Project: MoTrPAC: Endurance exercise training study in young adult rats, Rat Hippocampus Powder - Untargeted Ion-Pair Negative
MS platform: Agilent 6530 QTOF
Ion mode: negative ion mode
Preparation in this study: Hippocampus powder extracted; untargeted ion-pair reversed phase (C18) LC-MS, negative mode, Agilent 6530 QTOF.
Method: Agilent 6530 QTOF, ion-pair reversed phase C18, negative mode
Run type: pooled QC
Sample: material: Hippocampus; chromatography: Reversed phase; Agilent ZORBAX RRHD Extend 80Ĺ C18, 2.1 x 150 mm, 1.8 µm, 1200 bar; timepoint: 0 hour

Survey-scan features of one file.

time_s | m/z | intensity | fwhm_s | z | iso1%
899 | 860.253 | 1.1e4 | 6 | 1 | 33
899 | 571.291 | 1.1e4 | 5 | - | -
899 | 684.350 | 9.9e3 | 5 | 1 | 40
899 | 687.325 | 9.2e3 | 6 | 1 | 40
899 | 775.276 | 8.8e3 | 6 | 1 | 42
899 | 945.232 | 6.9e3 | 6 | 1 | 42
899 | 1148.653 | 5.5e3 | 5 | 1 | 77
899 | 585.257 | 5.0e3 | 5 | 1 | 30
899 | 1030.208 | 4.7e3 | 6 | 1 | 38
899 | 1115.186 | 4.5e3 | 6 | 1 | 37
900 | 718.418 | 2.2e4 | 5 | 1 | 42
900 | 655.422 | 9.9e3 | 5 | 1 | 49
901 | 1124.654 | 8.1e3 | 5 | 1 | 58
901 | 543.307 | 5.6e3 | 7 | - | -
901 | 540.332 | 4.6e3 | 7 | 1 | 32
902 | 146.966 | 2.6e4 | 14 | - | -
902 | 476.279 | 1.2e4 | 6 | 1 | 28
903 | 581.322 | 1.5e5 | 6 | 1 | 28
903 | 578.347 | 1.3e5 | 6 | 1 | 31
903 | 339.201 | 5.6e4 | 6 | 1 | 21
903 | 666.299 | 2.1e4 | 6 | 1 | 32
903 | 660.351 | 1.5e4 | 6 | 1 | 38
903 | 663.325 | 1.3e4 | 6 | 1 | 39
903 | 836.255 | 1.2e4 | 6 | 1 | 33
903 | 1100.654 | 1.2e4 | 5 | 1 | 69
903 | 603.405 | 1.1e4 | 5 | 1 | 33
903 | 751.277 | 9.5e3 | 6 | 1 | 30
903 | 921.233 | 9.0e3 | 6 | 1 | 39
903 | 858.534 | 8.3e3 | 5 | - | -
903 | 362.238 | 8.0e3 | 6 | - | -
903 | 1185.631 | 5.6e3 | 6 | 1 | 62
903 | 1091.188 | 5.1e3 | 6 | 1 | 34
903 | 745.328 | 4.4e3 | 6 | 1 | 36
903 | 748.303 | 4.2e3 | 6 | 1 | 28
904 | 982.991 | 1.9e4 | 30 | - | -
904 | 1006.210 | 6.8e3 | 6 | 1 | 33
904 | 424.178 | 6.6e3 | 6 | 1 | 30
904 | 327.196 | 4.7e3 | 7 | 1 | 29
904 | 337.206 | 4.3e3 | 5 | - | -
905 | 597.307 | 7.0e3 | 4 | 1 | 28
909 | 554.304 | 5.4e4 | 5 | 1 | 33
909 | 636.301 | 6.6e3 | 4 | - | -
913 | 383.221 | 7.6e3 | 5 | 1 | 20
913 | 911.763 | 4.3e3 | 5 | - | -
914 | 301.218 | 1.7e4 | 6 | 1 | 26
914 | 544.328 | 1.3e4 | 5 | 1 | 39
914 | 607.337 | 1.0e4 | 6 | 1 | 34
914 | 386.195 | 9.3e3 | 5 | 1 | 21
914 | 604.362 | 8.2e3 | 5 | 1 | 35
914 | 527.338 | 6.6e3 | 6 | 1 | 35
914 | 524.319 | 6.0e3 | 6 | - | -
914 | 481.332 | 5.8e3 | 5 | 1 | 26
914 | 546.301 | 4.5e3 | 5 | 1 | 30
915 | 583.337 | 1.4e4 | 5 | - | -
915 | 580.362 | 1.0e4 | 6 | - | -
915 | 255.233 | 8.2e3 | 6 | 1 | 17
916 | 796.550 | 4.6e3 | 5 | 1 | 77
917 | 362.195 | 3.0e4 | 7 | 1 | 21
917 | 359.221 | 3.0e4 | 6 | 1 | 22
917 | 577.424 | 2.4e4 | 5 | 1 | 36
917 | 441.224 | 9.9e3 | 6 | 1 | 21
917 | 444.198 | 8.4e3 | 6 | 1 | 35
917 | 659.428 | 4.9e3 | 4 | 1 | 45
918 | 277.218 | 1.3e5 | 5 | 1 | 20
918 | 772.550 | 1.1e5 | 5 | 1 | 42
918 | 452.279 | 2.0e4 | 5 | 1 | 18
918 | 854.553 | 1.3e4 | 6 | 1 | 40
918 | 527.408 | 1.2e4 | 5 | 1 | 42
918 | 555.441 | 1.2e4 | 4 | 1 | 43
918 | 857.528 | 9.9e3 | 6 | 1 | 51
918 | 947.610 | 5.4e3 | 5 | 1 | 50
919 | 554.347 | 5.1e5 | 7 | 1 | 30
919 | 557.322 | 3.5e5 | 8 | 1 | 27
919 | 1052.654 | 7.1e4 | 7 | 1 | 48
919 | 636.350 | 4.4e4 | 8 | 1 | 35
919 | 722.534 | 4.1e4 | 5 | 1 | 40
919 | 227.202 | 3.9e4 | 5 | 1 | 17
919 | 639.324 | 3.4e4 | 8 | 1 | 29
919 | 1049.678 | 3.2e4 | 5 | 1 | 62
919 | 312.179 | 9.7e3 | 6 | - | -
919 | 480.310 | 9.3e3 | 7 | - | -
919 | 309.205 | 9.2e3 | 7 | 1 | 23
919 | 1134.658 | 8.1e3 | 6 | 1 | 57
919 | 540.332 | 6.1e3 | 6 | 1 | 31
919 | 724.302 | 5.8e3 | 11 | - | -
919 | 804.537 | 5.4e3 | 5 | 1 | 60
919 | 807.509 | 5.2e3 | 5 | 1 | 44
919 | 391.209 | 4.4e3 | 7 | 1 | 39
919 | 1131.680 | 4.2e3 | 7 | 1 | 66
920 | 1137.631 | 2.0e4 | 8 | 1 | 58
920 | 721.328 | 7.9e3 | 8 | 1 | 34
920 | 718.353 | 6.8e3 | 8 | 1 | 38
920 | 477.393 | 4.4e3 | 5 | - | -
921 | 642.299 | 3.0e4 | 10 | 1 | 27
921 | 143.991 | 5.1e3 | 13 | - | -
922 | 812.254 | 1.6e4 | 12 | 1 | 34
922 | 727.276 | 1.2e4 | 11 | 1 | 32
922 | 897.231 | 1.2e4 | 11 | 1 | 29
922 | 982.209 | 8.6e3 | 13 | 1 | 31
922 | 59.015 | 6.1e3 | 23 | - | -
